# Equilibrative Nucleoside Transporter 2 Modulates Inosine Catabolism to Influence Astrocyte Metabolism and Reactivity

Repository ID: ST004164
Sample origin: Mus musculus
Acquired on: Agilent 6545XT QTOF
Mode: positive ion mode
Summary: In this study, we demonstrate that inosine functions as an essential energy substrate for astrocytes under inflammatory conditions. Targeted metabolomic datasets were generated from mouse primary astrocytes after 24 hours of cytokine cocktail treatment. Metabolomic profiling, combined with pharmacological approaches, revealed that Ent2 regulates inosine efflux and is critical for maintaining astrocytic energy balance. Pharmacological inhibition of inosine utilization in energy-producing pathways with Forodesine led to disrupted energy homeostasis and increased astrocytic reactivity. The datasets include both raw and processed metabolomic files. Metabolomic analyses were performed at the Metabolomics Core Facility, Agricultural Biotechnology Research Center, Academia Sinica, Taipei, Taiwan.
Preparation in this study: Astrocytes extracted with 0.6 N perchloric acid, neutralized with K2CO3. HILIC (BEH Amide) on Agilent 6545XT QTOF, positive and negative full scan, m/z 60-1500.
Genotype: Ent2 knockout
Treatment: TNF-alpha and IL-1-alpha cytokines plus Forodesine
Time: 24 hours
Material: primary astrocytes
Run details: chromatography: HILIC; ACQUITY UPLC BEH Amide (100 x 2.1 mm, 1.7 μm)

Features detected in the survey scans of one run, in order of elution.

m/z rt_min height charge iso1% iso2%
156.077 3.16 4.4e2 - - -
399.347 3.16 3.9e2 - - -
239.223 3.16 3.4e2 - - -
237.195 3.16 3.3e2 - - -
110.060 3.16 2.7e2 - - -
113.071 3.16 6.8e2 - - -
95.086 3.16 5.2e2 - - -
119.089 3.16 4.1e2 - - -
427.377 3.16 4.0e2 - - -
186.112 3.16 3.7e2 - - -
127.075 3.16 3.6e2 - - -
140.002 3.16 3.3e2 - - -
136.062 3.16 3.0e2 - - -
174.088 3.16 2.8e2 - - -
158.092 3.17 1.5e3 - - -
73.085 3.17 1.5e3 - - -
75.092 3.17 8.1e2 - - -
204.133 3.17 7.1e2 - - -
143.019 3.17 6.4e2 - - -
139.051 3.17 5.2e2 - - -
101.071 3.17 3.9e2 - - -
228.191 3.17 3.4e2 - - -
121.040 3.17 3.2e2 - - -
101.060 3.17 3.1e2 - - -
189.087 3.18 5.6e2 - - -
210.196 3.18 3.2e2 - - -
194.117 3.19 1.1e3 - - -
160.041 3.19 7.3e2 - - -
147.077 3.19 6.5e2 - - -
139.095 3.19 4.6e2 - - -
122.096 3.19 4.0e2 - - -
109.101 3.19 3.6e2 - - -
184.180 3.19 2.9e2 - - -
246.138 3.19 2.8e2 - - -
125.107 3.20 1.5e3 - - -
129.066 3.20 4.1e2 - - -
195.137 3.20 3.6e2 - - -
125.025 3.20 3.5e2 - - -
155.071 3.20 3.0e2 - - -
335.106 3.21 1.4e3 - - -
268.090 3.21 5.9e2 - - -
114.066 3.21 5.2e2 - - -
105.954 3.21 4.9e2 - - -
201.102 3.21 4.7e2 - - -
142.035 3.21 3.9e2 - - -
421.328 3.21 3.8e2 - - -
124.086 3.21 3.7e2 - - -
113.060 3.21 3.5e2 - - -
251.982 3.21 3.4e2 - - -
245.159 3.21 2.8e2 - - -
82.065 3.21 9.8e2 - - -
246.108 3.21 8.0e2 - - -
123.081 3.21 7.6e2 - - -
81.070 3.21 6.2e2 - - -
236.149 3.21 6.0e2 - - -
223.977 3.21 5.3e2 - - -
153.138 3.21 4.7e2 - - -
153.091 3.21 3.8e2 - - -
225.206 3.21 3.0e2 - - -
234.917 3.21 2.7e2 - - -
267.108 3.22 1.3e3 - - -
187.108 3.22 9.4e2 - - -
125.071 3.22 4.7e2 - - -
128.070 3.22 4.4e2 - - -
77.038 3.22 4.1e2 - - -
250.891 3.22 3.7e2 - - -
196.169 3.22 3.1e2 - - -
157.169 3.23 7.0e2 - - -
261.174 3.23 7.0e2 - - -
143.154 3.23 6.5e2 - - -
100.040 3.23 6.2e2 - - -
169.097 3.23 5.2e2 - - -
320.164 3.23 3.4e2 - - -
79.054 3.23 2.9e2 - - -
198.197 3.24 1.5e3 - - -
214.154 3.24 1.3e3 - - -
142.142 3.24 7.2e2 - - -
162.900 3.24 5.6e2 - - -
156.149 3.24 3.8e2 - - -
186.197 3.24 3.1e2 - - -
172.181 3.25 7.5e2 - - -
213.207 3.25 4.1e2 - - -
298.813 3.26 1.1e3 - - -
316.784 3.26 1.2e3 - - -
372.751 3.26 1.1e3 - - -
428.794 3.28 1.5e3 - - -
610.714 3.28 1.1e3 - - -
180.872 3.28 1.0e3 - - -
414.762 3.28 9.7e2 - - -
528.769 3.28 8.5e2 - - -
512.737 3.28 8.3e2 - - -
332.816 3.28 6.8e2 - - -
430.793 3.28 5.9e2 - - -
706.693 3.29 1.2e3 1 52 84
624.748 3.29 1.2e3 - - -
316.919 3.29 9.2e2 - - -
756.679 3.29 8.0e2 1 55 -
626.746 3.29 6.7e2 - - -
722.724 3.29 6.4e2 - - -
724.722 3.29 4.2e2 - - -
804.670 3.30 1.4e3 1 50 100
584.812 3.30 1.4e3 - - -
904.641 3.30 1.0e3 1 41 -
1002.619 3.30 9.3e2 - - -
902.645 3.30 7.6e2 - - -
903.646 3.30 7.5e2 - - -
488.835 3.30 7.3e2 - - -
586.811 3.30 6.5e2 - - -
1000.623 3.30 5.7e2 1 96 -
572.778 3.30 5.6e2 - - -
736.713 3.30 5.3e2 - - -
854.657 3.30 4.9e2 - - -
388.860 3.30 4.7e2 - - -
735.713 3.30 4.2e2 - - -
194.905 3.30 4.1e2 - - -
1100.596 3.31 1.3e3 1 33 47
768.729 3.31 1.2e3 - - -
1098.599 3.31 8.5e2 1 53 -
292.881 3.31 7.2e2 - - -
883.677 3.31 6.7e2 1 76 -
785.701 3.31 6.2e2 - - -
834.688 3.31 5.7e2 1 85 -
786.700 3.31 5.2e2 - - -
952.633 3.31 5.1e2 1 75 -
784.703 3.31 5.1e2 - - -
512.873 3.31 3.4e2 - - -
139.941 3.31 2.7e2 - - -
964.683 3.31 1.0e3 - - -
932.665 3.31 8.2e2 1 70 47
981.654 3.31 5.0e2 1 72 -
1198.572 3.31 4.3e2 - - -
814.722 3.31 4.3e2 1 72 -
1079.629 3.31 4.0e2 1 86 -
931.667 3.31 3.8e2 - - -
1196.578 3.31 3.1e2 - - -
1062.657 3.32 7.8e2 - - -
866.706 3.32 7.8e2 - - -
912.699 3.32 6.7e2 1 71 -
237.918 3.32 5.1e2 - - -
1129.617 3.32 3.7e2 - - -
1030.642 3.32 3.6e2 1 100 -
882.678 3.32 3.5e2 - - -
962.188 3.32 3.4e2 - - -
238.913 3.33 8.4e2 - - -
431.873 3.33 7.7e2 - - -
911.700 3.33 5.0e2 - - -
140.937 3.33 4.7e2 - - -
1108.653 3.33 3.2e2 - - -
1128.622 3.33 3.1e2 - - -
813.723 3.33 3.0e2 - - -
728.797 3.34 9.7e2 - - -
826.773 3.34 9.1e2 - - -
923.754 3.34 6.9e2 - - -
1256.614 3.34 5.9e2 - - -
1254.617 3.34 4.9e2 - - -
1010.676 3.34 4.4e2 1 101 -
1258.611 3.34 2.9e2 - - -
825.777 3.35 5.7e2 - - -
1354.592 3.35 3.5e2 - - -
434.867 3.36 5.3e2 - - -
1109.650 3.36 3.6e2 - - -
1452.569 3.36 3.1e2 - - -
335.895 3.37 1.1e3 - - -
1021.730 3.37 4.5e2 - - -
1009.677 3.37 2.4e2 - - -
1022.726 3.38 7.2e2 - - -
631.823 3.38 3.8e2 - - -
632.819 3.38 3.4e2 - - -
924.750 3.39 1.0e3 - - -
727.801 3.39 5.8e2 - - -
1186.660 3.39 2.4e2 - - -
1120.703 3.40 4.9e2 - - -
1215.682 3.40 3.9e2 - - -
1137.673 3.42 3.8e2 - - -
1116.706 3.43 1.3e3 - - -
1314.657 3.43 3.3e2 - - -
1217.682 3.43 3.2e2 - - -
1412.634 3.45 3.6e2 - - -
1216.681 3.46 6.7e2 - - -
139.941 3.46 2.7e2 - - -
1118.705 3.49 1.2e3 1 32 -
1117.707 3.51 6.1e2 - - -
1166.694 3.52 3.9e2 - - -
1214.682 3.55 6.3e2 - - -
1167.692 3.56 3.3e2 - - -
1218.681 3.56 3.0e2 - - -
1100.731 3.69 3.9e2 - - -
1200.706 3.69 2.7e2 - - -
808.801 3.70 9.0e2 - - -
1002.756 3.70 8.0e2 - - -
906.777 3.70 7.5e2 - - -
1004.755 3.70 5.4e2 - - -
1102.729 3.70 3.7e2 - - -
614.847 3.70 3.0e2 - - -
650.785 3.70 2.9e2 - - -
904.779 3.71 1.2e3 - - -
692.852 3.71 1.5e3 - - -
888.806 3.71 9.3e2 - - -
792.828 3.71 7.7e2 - - -
988.780 3.71 6.9e2 - - -
986.780 3.71 6.0e2 - - -
220.941 3.72 1.3e3 - - -
596.874 3.72 1.3e3 - - -
160.901 3.73 1.5e3 - - -
972.942 3.74 1.2e3 - - -
1038.970 3.75 9.3e2 - - -
1120.973 3.75 7.7e2 - - -
1202.975 3.75 4.1e2 - - -
1022.996 3.76 1.4e3 - - -
1187.001 3.76 6.5e2 1 45 -
933.008 3.76 4.0e2 - - -
892.005 3.77 3.1e2 - - -
1089.026 3.78 1.3e3 - - -
1171.027 3.78 1.0e3 1 28 -
1105.000 3.78 9.0e2 1 35 -
1112.986 3.78 4.4e2 - - -
948.981 3.79 1.2e3 - - -
866.978 3.79 1.2e3 - - -
1030.984 3.79 5.9e2 - - -
1046.956 3.79 5.7e2 - - -
1128.958 3.79 4.2e2 - - -
1023.999 3.79 3.8e2 - - -
882.952 3.80 1.3e3 - - -
964.954 3.80 1.3e3 - - -
808.936 3.80 1.2e3 - - -
890.939 3.80 1.0e3 - - -
374.962 3.80 7.7e2 - - -
793.964 3.80 4.1e2 - - -
734.920 3.81 1.4e3 - - -
382.948 3.81 1.4e3 - - -
644.930 3.81 1.4e3 - - -
726.934 3.81 1.4e3 - - -
816.923 3.81 1.1e3 - - -
742.907 3.81 9.5e2 - - -
824.911 3.81 9.3e2 - - -
750.894 3.81 9.0e2 - - -
898.927 3.81 8.6e2 - - -
390.936 3.81 7.9e2 - - -
906.913 3.81 6.9e2 - - -
652.918 3.81 1.2e3 - - -
578.902 3.81 1.0e3 - - -
586.889 3.81 1.0e3 - - -
398.922 3.81 1.0e3 - - -
758.881 3.81 8.9e2 - - -
660.905 3.81 8.5e2 - - -
668.891 3.81 8.2e2 - - -
676.879 3.81 8.2e2 - - -
692.853 3.81 7.0e2 - - -
774.855 3.81 6.0e2 - - -
684.863 3.81 5.8e2 - - -
528.904 3.81 5.2e2 - - -
414.954 3.81 3.8e2 - - -
332.894 3.82 1.4e3 - - -
496.900 3.82 1.1e3 - - -
512.874 3.82 8.7e2 - - -
594.876 3.82 8.6e2 - - -
504.886 3.82 7.8e2 - - -
430.928 3.82 7.8e2 - - -
266.922 3.82 7.2e2 - - -
220.941 3.82 5.9e2 - - -
406.909 3.82 5.8e2 - - -
318.917 3.82 5.4e2 - - -
602.863 3.82 5.1e2 - - -
242.961 3.82 5.0e2 - - -
520.860 3.82 4.7e2 - - -
700.840 3.82 3.9e2 - - -
348.926 3.82 3.6e2 - - -
552.865 3.82 3.2e2 - - -
258.935 3.82 3.1e2 - - -
78.956 3.83 1.5e3 - - -
146.926 3.83 1.1e3 - - -
234.917 3.83 1.0e3 - - -
340.881 3.83 1.0e3 - - -
430.871 3.83 8.8e2 - - -
414.897 3.83 8.8e2 - - -
528.847 3.83 7.4e2 - - -
446.902 3.83 6.1e2 - - -
326.905 3.83 6.0e2 - - -
626.824 3.83 5.8e2 - - -
84.964 3.83 5.4e2 - - -
544.879 3.83 5.1e2 - - -
618.836 3.83 3.5e2 - - -
372.887 3.83 3.0e2 - - -
96.928 3.84 6.7e2 - - -
462.876 3.84 5.7e2 - - -
544.820 3.84 4.8e2 - - -
470.863 3.84 4.5e2 - - -
568.840 3.84 2.9e2 - - -
446.845 3.85 7.2e2 - - -
282.896 3.85 6.3e2 - - -
388.860 3.85 6.0e2 - - -
486.837 3.85 5.2e2 - - -
364.899 3.85 3.5e2 - - -
364.842 3.86 1.2e3 - - -
502.810 3.86 4.1e2 - - -
470.806 3.86 3.5e2 - - -
454.831 3.86 2.8e2 - - -
250.891 3.86 8.1e2 - - -
372.829 3.86 6.1e2 - - -
404.834 3.86 5.9e2 - - -
462.819 3.86 4.3e2 - - -
306.857 3.87 1.4e3 - - -
290.883 3.87 5.6e2 - - -
510.741 3.87 4.4e2 - - -
356.855 3.87 3.9e2 - - -
486.780 3.87 3.7e2 - - -
298.870 3.87 3.5e2 - - -
502.754 3.87 3.2e2 - - -
412.821 3.87 2.9e2 - - -
380.816 3.88 5.7e2 - - -
420.809 3.88 4.4e2 - - -
366.840 3.88 3.0e2 - - -
428.795 3.89 4.8e2 - - -
494.767 3.89 2.9e2 - - -
322.831 3.90 1.3e3 - - -
266.865 3.90 1.3e3 - - -
388.803 3.90 8.8e2 - - -
444.769 3.90 6.3e2 - - -
282.839 3.91 1.5e3 - - -
404.777 3.91 1.2e3 - - -
324.830 3.91 3.6e2 - - -
227.187 3.91 3.2e2 - - -
284.837 3.91 3.1e2 - - -
338.805 3.91 1.2e3 - - -
460.743 3.91 6.3e2 - - -
229.155 3.91 3.4e2 - - -
186.197 3.91 3.4e2 - - -
526.714 3.92 5.1e2 - - -
406.775 3.93 3.6e2 - - -
159.168 3.93 2.7e2 - - -
420.751 3.94 8.4e2 - - -
542.689 3.94 4.5e2 - - -
422.749 3.94 3.3e2 - - -
142.142 3.95 5.0e2 - - -
476.716 3.95 3.6e2 - - -
340.803 3.95 3.0e2 - - -
96.069 3.96 4.5e2 - - -
165.054 3.96 3.1e2 - - -
241.154 3.96 5.3e2 - - -
228.995 3.96 4.2e2 - - -
162.113 3.97 6.8e2 - - -
191.040 3.97 5.0e2 - - -
98.975 3.97 3.4e2 - - -
147.169 3.97 2.8e2 - - -
382.881 3.98 2.9e2 - - -
99.099 3.99 5.8e2 - - -
207.014 3.99 5.1e2 - - -
366.908 3.99 3.9e2 - - -
170.092 4.00 5.8e2 - - -
88.022 4.00 5.8e2 - - -
70.065 4.00 5.0e2 - - -
90.055 4.00 3.8e2 - - -
156.149 4.00 3.3e2 - - -
244.969 4.01 7.7e2 - - -
156.102 4.01 7.6e2 - - -
222.987 4.01 7.1e2 - - -
93.070 4.01 4.6e2 - - -
134.027 4.01 1.2e3 - - -
85.028 4.01 8.9e2 - - -
101.071 4.01 7.2e2 - - -
147.077 4.01 6.7e2 - - -
260.944 4.01 5.1e2 - - -
143.154 4.01 4.4e2 - - -
95.060 4.01 3.1e2 - - -
194.117 4.02 4.6e2 - - -
124.087 4.03 6.1e2 - - -
250.074 4.03 5.3e2 - - -
204.226 4.03 3.6e2 - - -
101.060 4.04 8.2e2 - - -
69.034 4.04 6.2e2 - - -
104.071 4.04 5.3e2 - - -
314.787 4.05 3.1e2 - - -
55.054 4.06 3.8e2 - - -
321.066 4.08 5.3e2 - - -
286.212 4.08 3.8e2 - - -
161.137 4.09 9.5e2 - - -
444.084 4.10 4.8e2 - - -
214.948 4.11 1.2e3 - - -
426.112 4.11 9.6e2 - - -
60.081 4.11 4.3e2 - - -
71.074 4.11 7.2e2 - - -
336.087 4.12 1.3e3 - - -
561.153 4.12 8.8e2 - - -
252.904 4.12 8.3e2 - - -
207.206 4.12 7.0e2 - - -
262.104 4.12 6.8e2 - - -
657.140 4.12 5.3e2 - - -
545.180 4.12 4.7e2 - - -
399.043 4.13 1.5e3 - - -
240.099 4.13 1.4e3 - - -
80.974 4.13 9.9e2 - - -
441.090 4.13 8.9e2 - - -
522.201 4.13 8.0e2 - - -
306.088 4.13 7.1e2 - - -
383.068 4.13 5.2e2 - - -
627.171 4.13 4.3e2 - - -
62.964 4.13 3.6e2 - - -
352.860 4.13 3.2e2 - - -
268.878 4.14 5.7e2 - - -
344.072 4.14 4.2e2 - - -
